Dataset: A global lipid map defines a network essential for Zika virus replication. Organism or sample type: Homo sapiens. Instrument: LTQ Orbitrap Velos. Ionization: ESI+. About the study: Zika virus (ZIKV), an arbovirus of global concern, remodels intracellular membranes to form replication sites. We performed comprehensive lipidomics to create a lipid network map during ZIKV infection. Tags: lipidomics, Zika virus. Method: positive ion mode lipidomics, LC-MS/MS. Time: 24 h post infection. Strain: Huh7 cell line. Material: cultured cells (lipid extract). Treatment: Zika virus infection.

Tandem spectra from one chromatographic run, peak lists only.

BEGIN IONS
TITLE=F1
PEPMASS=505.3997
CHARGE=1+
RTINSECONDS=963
126.9912 8
165.1502 7
191.9204 45
243.2572 25
265.1804 13
267.2594 16
283.3274 37
311.2739 17
319.3669 33
325.3146 9
329.2865 41
341.2219 16
347.2917 39
357.3517 13
389.3929 11
410.3333 12
413.7742 21
419.3571 27
420.0615 16
423.2321 89
433.4597 20
434.3612 25
436.9822 29
437.8163 7
443.7632 18
445.3168 48
446.4026 23
447.4629 78
465.8634 24
470.2159 13
486.3665 32
487.5406 100
488.4731 89
492.0191 9
493.2555 28
503.7610 8
END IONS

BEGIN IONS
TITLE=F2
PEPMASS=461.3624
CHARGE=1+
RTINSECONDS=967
99.0896 52
113.0898 6
141.0746 100
148.9444 11
155.0581 59
167.0671 6
286.7624 2
288.9971 100
301.7685 5
303.0645 75
307.1179 46
319.9056 1
321.1395 38
375.9581 1
401.3674 3
403.1745 2
425.4272 2
443.4413 8
END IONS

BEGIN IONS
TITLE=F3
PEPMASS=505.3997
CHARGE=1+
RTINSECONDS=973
151.1747 8
261.2496 7
283.2209 20
299.1758 12
306.3136 7
314.2653 14
317.7614 6
349.3920 7
363.7827 9
369.3129 9
375.2472 20
381.3387 11
397.3363 9
399.9408 10
405.0472 14
419.3446 6
420.2332 40
421.1313 25
423.3368 18
428.4052 19
437.2773 10
445.2594 34
446.1262 23
447.2289 73
448.4509 11
449.7422 8
464.4220 11
466.2734 8
469.4161 17
470.5314 12
486.4506 7
487.5210 100
488.4738 58
489.3919 11
497.1460 62
499.2532 52
END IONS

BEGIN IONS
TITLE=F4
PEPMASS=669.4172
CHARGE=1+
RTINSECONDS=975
283.2773 1
284.2393 1
369.2516 1
451.0481 1
469.4524 1
485.9131 2
503.5273 1
526.2339 1
527.4583 2
543.8674 1
544.6786 9
545.5463 15
549.5905 14
557.3683 1
571.5162 100
584.1697 2
595.1184 1
609.9307 2
611.4059 43
625.2861 1
633.6987 1
650.6998 2
651.6086 7
652.9793 1
661.4186 2
END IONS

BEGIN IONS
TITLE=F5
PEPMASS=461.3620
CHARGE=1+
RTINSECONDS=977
85.1162 38
99.0793 43
113.0741 9
141.0585 86
148.9956 9
153.8887 2
155.1096 65
167.0556 2
275.2139 1
289.0366 100
300.9906 2
303.1649 60
307.1281 38
321.1772 33
401.1787 1
443.4367 4
444.2837 1
END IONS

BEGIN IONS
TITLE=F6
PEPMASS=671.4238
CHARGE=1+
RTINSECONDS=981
149.8156 5
222.8558 5
225.2091 6
283.2679 16
313.0578 4
365.0034 7
371.3498 4
387.4191 8
449.7696 4
461.2556 5
504.6934 5
543.3989 8
545.4785 4
550.5342 7
551.6741 11
559.2546 6
561.5540 4
571.4414 6
572.5911 57
573.6219 83
583.3683 4
585.3854 5
586.2546 35
589.0546 15
596.6384 5
603.6212 5
607.5090 4
610.7225 9
612.4011 100
613.5026 83
626.5097 4
628.5427 4
641.5972 7
643.0468 5
652.8319 21
653.6655 34
END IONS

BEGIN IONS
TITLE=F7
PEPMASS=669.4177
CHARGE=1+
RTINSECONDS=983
311.2285 3
319.2020 2
353.2873 2
367.4409 2
415.3259 3
469.7129 1
493.0087 1
545.4244 9
549.5750 12
571.4877 100
587.6710 3
610.8051 6
611.4258 77
625.3079 7
643.0445 3
650.6395 5
651.6066 4
652.4524 2
END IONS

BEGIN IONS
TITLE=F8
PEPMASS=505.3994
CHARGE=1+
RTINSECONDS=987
181.1628 7
221.1271 16
250.2303 18
251.3042 7
281.1318 75
282.1541 24
283.1396 54
291.1497 7
298.9946 8
301.1562 8
343.0019 12
359.1817 9
371.1860 10
373.1087 7
381.2626 7
389.3111 11
416.1570 19
417.1241 60
418.2195 25
420.2943 8
421.0241 10
422.9009 14
424.2831 10
427.4724 8
435.4062 14
436.9896 6
441.7676 6
445.3962 15
447.2674 20
463.2805 8
469.8647 10
470.4774 20
487.4048 86
488.4433 100
489.0983 9
497.1098 42
END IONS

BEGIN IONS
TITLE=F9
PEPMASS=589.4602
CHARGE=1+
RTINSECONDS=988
136.9689 2
163.0885 3
173.1009 2
251.2649 3
253.2003 9
263.2116 3
265.1729 3
307.3213 2
313.2565 4
321.3842 3
327.3622 7
333.3217 8
339.3284 35
353.4018 4
421.2397 2
461.2202 3
469.3867 6
502.8685 3
506.4156 3
507.3199 6
508.0476 3
515.4062 4
521.2224 6
529.1848 8
530.4161 10
531.3658 100
533.6348 6
543.4062 3
553.4147 4
554.3638 3
555.4935 3
567.0556 3
570.7079 3
571.4596 16
572.3622 60
580.8403 3
END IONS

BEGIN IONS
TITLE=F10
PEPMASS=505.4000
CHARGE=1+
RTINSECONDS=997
134.0892 6
151.1503 7
222.1353 7
231.1577 9
243.2202 5
251.2861 7
281.1757 10
282.0388 11
283.0389 24
329.4009 6
344.2816 4
362.8667 4
369.7239 4
390.2719 4
411.2840 5
415.1655 5
417.1024 8
418.2346 7
419.9904 7
432.5296 6
435.2116 7
437.0380 5
439.3054 6
445.4119 8
446.1823 7
447.2893 16
449.2252 11
450.0755 5
459.4700 4
461.2649 6
469.6566 7
470.4894 23
487.5463 74
488.3513 100
489.3142 8
496.9355 20
END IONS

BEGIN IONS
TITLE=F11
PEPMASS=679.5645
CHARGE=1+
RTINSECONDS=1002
104.1070 1
124.9999 2
184.0733 100
185.0770 28
186.0776 13
END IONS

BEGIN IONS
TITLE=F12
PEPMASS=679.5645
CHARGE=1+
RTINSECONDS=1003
184.0349 100
185.0484 34
186.0534 14
661.5934 6
662.5477 2
END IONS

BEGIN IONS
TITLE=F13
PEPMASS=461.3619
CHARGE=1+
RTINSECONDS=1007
85.1164 35
97.0536 1
99.0784 43
141.1026 74
149.1062 16
155.1262 67
167.1521 2
287.1232 2
289.1104 100
301.0081 3
301.9390 5
303.1354 90
307.1967 40
321.2086 30
401.2961 1
403.3896 2
419.4501 1
443.4391 12
444.2755 1
END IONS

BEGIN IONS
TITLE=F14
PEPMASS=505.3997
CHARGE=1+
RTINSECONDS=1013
198.9423 11
232.0850 3
242.9092 4
305.2994 3
305.9443 4
329.2375 9
338.3673 4
361.9530 4
369.1797 4
385.2804 12
394.7052 14
401.3884 7
405.3068 12
411.3658 3
413.6814 3
419.9094 6
420.8896 15
423.0533 17
429.0945 5
432.0508 7
437.0498 5
445.3888 21
447.2876 27
460.2218 3
461.5642 6
462.7488 4
464.3928 6
469.3569 9
473.3309 9
479.4028 3
487.4490 65
488.3869 100
494.1667 6
496.2997 13
496.9591 10
499.5156 4
END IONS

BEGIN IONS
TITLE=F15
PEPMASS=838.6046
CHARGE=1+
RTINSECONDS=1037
651.5053 10
652.5572 17
653.5157 100
740.6333 1
780.6888 1
END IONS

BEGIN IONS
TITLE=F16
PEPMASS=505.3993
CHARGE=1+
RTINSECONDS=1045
199.0512 32
225.2478 12
227.1714 11
235.1129 20
282.2610 6
311.2771 10
317.2572 9
323.2496 10
333.1536 8
341.1479 13
367.2891 7
370.2178 9
397.4166 8
406.1651 8
407.3305 11
410.2992 11
416.2926 11
417.0020 7
419.7078 11
421.3056 6
423.2061 14
434.4238 13
445.1461 8
446.0616 6
447.1879 25
449.2615 8
459.5109 15
460.4099 15
461.2439 30
469.4371 12
470.3403 10
473.5015 12
487.5179 100
488.4650 56
496.7419 29
497.4625 7
END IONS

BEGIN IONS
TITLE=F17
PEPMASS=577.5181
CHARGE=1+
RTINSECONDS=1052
120.9907 1
123.0142 2
135.0719 4
137.1532 3
149.0730 2
151.1291 1
163.1771 2
219.2300 4
221.2173 1
237.1844 16
238.1682 2
239.1756 8
247.2293 3
249.2692 2
265.2365 18
267.2049 6
293.2392 2
313.3030 3
321.2182 3
339.2150 4
341.2634 100
342.3946 2
503.4715 4
559.4805 1
569.0948 1
END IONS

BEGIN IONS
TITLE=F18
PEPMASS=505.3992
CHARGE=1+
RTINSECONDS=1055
123.0372 5
138.1849 5
195.2472 6
198.8386 6
245.2638 8
253.0277 5
263.3300 6
265.2855 6
266.2461 11
281.1429 9
283.2139 16
336.3614 6
343.2079 5
345.6801 4
360.6642 12
371.4136 3
373.3632 6
379.4524 3
401.1576 6
417.2042 4
423.2085 5
434.3958 6
444.2452 13
445.4363 11
447.4585 17
448.4549 4
449.5088 11
461.2816 10
464.5628 3
467.3421 10
469.5695 3
472.3910 3
487.4225 100
488.4610 46
489.1743 4
497.2779 52
END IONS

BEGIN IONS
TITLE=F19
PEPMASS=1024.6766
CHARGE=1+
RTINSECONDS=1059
264.2556 12
410.0815 1
502.6079 2
520.4990 66
538.6289 9
608.2654 1
635.3043 2
665.2736 2
682.6531 9
700.6122 3
740.7361 1
742.6258 1
744.3522 1
745.1296 2
766.5783 1
767.9114 2
812.1008 2
828.5834 2
842.8739 2
844.6690 24
853.7746 1
856.7289 2
861.6754 3
862.6893 21
870.5677 1
880.7076 2
904.6118 1
920.8408 2
937.5372 5
939.6550 3
941.5225 1
964.5267 4
966.6588 2
980.8530 2
1006.7489 100
1007.7870 3
END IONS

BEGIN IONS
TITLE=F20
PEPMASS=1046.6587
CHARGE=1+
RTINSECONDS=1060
884.6488 100
885.6274 45
END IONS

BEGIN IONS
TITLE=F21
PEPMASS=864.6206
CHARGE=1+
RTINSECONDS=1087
504.6674 1
520.5983 4
521.5768 8
522.6248 15
538.5862 2
539.3409 2
540.5264 6
679.5916 29
683.6260 2
684.5801 1
702.5931 2
806.5805 100
845.4507 1
846.6685 69
864.6332 2
END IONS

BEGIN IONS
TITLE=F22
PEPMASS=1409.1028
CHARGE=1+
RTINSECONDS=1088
685.5707 3
703.6244 79
704.6737 29
705.6640 21
706.6027 85
717.6151 5
718.7330 1
719.6832 1
720.6304 9
809.7085 1
830.6537 2
886.7235 10
887.7751 19
888.8828 25
889.7008 100
1350.2676 2
END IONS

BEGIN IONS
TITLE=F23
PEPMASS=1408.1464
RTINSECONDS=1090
367.1548 2
685.6678 2
686.5711 3
687.5969 1
703.5874 83
704.5712 100
705.5382 27
717.5235 3
718.5757 5
719.5659 1
807.6399 1
886.6000 53
887.6198 74
888.5798 24
END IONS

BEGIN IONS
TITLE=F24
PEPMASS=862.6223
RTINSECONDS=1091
502.5011 2
520.5400 51
521.1730 1
538.4745 14
682.6454 3
700.6015 3
771.3417 1
772.3284 4
844.6564 100
845.3441 3
END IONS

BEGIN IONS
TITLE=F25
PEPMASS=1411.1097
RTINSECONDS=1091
685.6013 2
686.7166 1
703.6077 46
704.6239 60
705.6644 22
706.5916 66
707.5731 70
708.5935 18
717.6194 4
718.5499 4
719.5448 2
720.5496 7
721.6838 8
722.7100 1
810.7498 2
830.5933 1
831.6775 1
887.6324 3
889.0751 17
889.7313 75
890.6537 100
891.6472 30
1351.1177 2
1352.2570 1
END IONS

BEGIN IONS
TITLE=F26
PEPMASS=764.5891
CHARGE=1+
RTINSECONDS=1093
184.0665 7
524.4031 2
577.6200 5
578.6473 5
579.6313 36
584.6421 2
623.5432 100
706.5563 88
725.7555 3
734.2982 8
END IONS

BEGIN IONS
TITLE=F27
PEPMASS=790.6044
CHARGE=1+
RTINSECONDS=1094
603.5927 3
604.6095 6
605.5961 28
649.5707 14
732.5912 100
END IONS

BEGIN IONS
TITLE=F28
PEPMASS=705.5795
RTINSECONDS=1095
124.9996 1
184.0734 100
185.0770 28
186.0778 12
END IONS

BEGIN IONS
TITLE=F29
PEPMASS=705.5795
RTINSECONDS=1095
184.0788 100
185.0740 33
186.0926 13
686.6943 1
687.7063 15
END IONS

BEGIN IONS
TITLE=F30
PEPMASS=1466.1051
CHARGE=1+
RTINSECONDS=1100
732.5835 60
733.5977 100
734.5813 51
746.6426 9
747.6308 13
748.6197 8
818.7418 1
915.7013 3
916.7275 6
917.6812 4
1406.2395 1
1407.0857 5
END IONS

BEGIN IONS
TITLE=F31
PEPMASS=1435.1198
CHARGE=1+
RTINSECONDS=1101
685.6238 2
703.5793 55
717.6269 3
732.5862 70
746.6832 8
835.7518 2
886.6056 2
915.6222 100
916.4099 1
1376.1870 1
END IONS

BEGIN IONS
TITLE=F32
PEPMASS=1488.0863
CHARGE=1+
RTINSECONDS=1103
122.0053 1
135.9204 2
146.9818 100
147.9853 3
159.9137 1
170.9693 1
184.0734 15
198.0888 9
215.0863 1
271.0963 1
297.7994 1
348.9332 1
441.2361 2
478.3324 2
549.4876 21
550.4909 30
551.4934 14
571.4698 53
572.4722 73
573.4764 32
661.1795 1
695.4609 37
696.4658 57
697.4701 29
754.5352 28
755.5391 45
756.5425 28
838.2795 1
890.1681 1
996.6198 1
END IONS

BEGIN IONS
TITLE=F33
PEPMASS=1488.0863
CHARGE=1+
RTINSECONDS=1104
549.5630 2
550.6679 2
571.5063 14
572.5087 18
573.5344 7
695.5229 14
696.5125 20
697.5185 9
746.6154 6
747.6755 10
748.6836 4
754.5685 59
755.5820 100
756.6612 57
1231.8916 1
1429.2081 2
END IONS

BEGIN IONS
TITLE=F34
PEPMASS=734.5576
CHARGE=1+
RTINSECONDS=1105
184.0219 100
185.0303 30
186.0310 11
497.4278 1
END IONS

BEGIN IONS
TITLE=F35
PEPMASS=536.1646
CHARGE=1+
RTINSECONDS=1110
147.0657 14
149.0449 53
167.0554 7
207.0320 1
221.0845 14
223.0636 12
225.0430 3
239.0949 5
281.0510 100
283.0306 1
297.0825 2
299.0617 82
326.9658 12
341.0181 16
344.9766 18
355.0700 3
359.0284 14
415.0367 55
503.1079 4
END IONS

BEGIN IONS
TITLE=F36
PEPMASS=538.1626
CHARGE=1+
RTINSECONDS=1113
147.0658 25
148.0649 4
149.0450 87
150.0439 12
151.0416 26
167.0556 11
169.0524 3
221.0845 17
222.0849 5
223.0664 13
224.0647 4
225.0585 8
239.0952 5
281.0512 87
282.0515 41
283.0484 100
299.0618 67
300.0626 32
301.0592 82
326.9648 7
327.9659 4
328.9632 17
341.0188 9
342.0186 5
343.0159 24
344.9760 11
345.9766 9
346.9742 28
357.0665 5
359.0286 8
360.0291 5
361.0265 16
415.0364 12
416.0376 15
417.0352 89
505.1092 4
END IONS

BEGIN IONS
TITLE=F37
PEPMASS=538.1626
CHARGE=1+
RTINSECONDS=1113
281.0584 8
282.0684 5
283.0259 13
299.0046 3
301.1265 3
504.2444 3
505.1251 40
520.2324 6
521.1401 100
END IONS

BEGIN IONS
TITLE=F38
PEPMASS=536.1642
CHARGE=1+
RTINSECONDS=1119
147.0657 14
149.0449 50
167.0554 6
207.0325 1
221.0844 14
223.0636 12
225.0430 3
239.0948 6
281.0510 100
297.0816 1
299.0618 79
326.9661 11
341.0180 15
344.9765 17
355.0695 3
359.0284 13
399.0075 1
415.0367 58
503.1078 3
END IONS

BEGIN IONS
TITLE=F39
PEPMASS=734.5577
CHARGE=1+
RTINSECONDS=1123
184.0540 100
185.0478 29
186.0363 12
END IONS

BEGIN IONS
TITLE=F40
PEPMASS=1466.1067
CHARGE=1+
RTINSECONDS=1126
571.6049 2
732.6416 69
733.6272 100
734.6212 61
746.6501 7
747.6227 16
748.6361 10
754.6653 6
762.7195 2
818.8431 1
819.9069 1
915.6906 3
916.7057 7
917.8064 5
1407.2297 6
END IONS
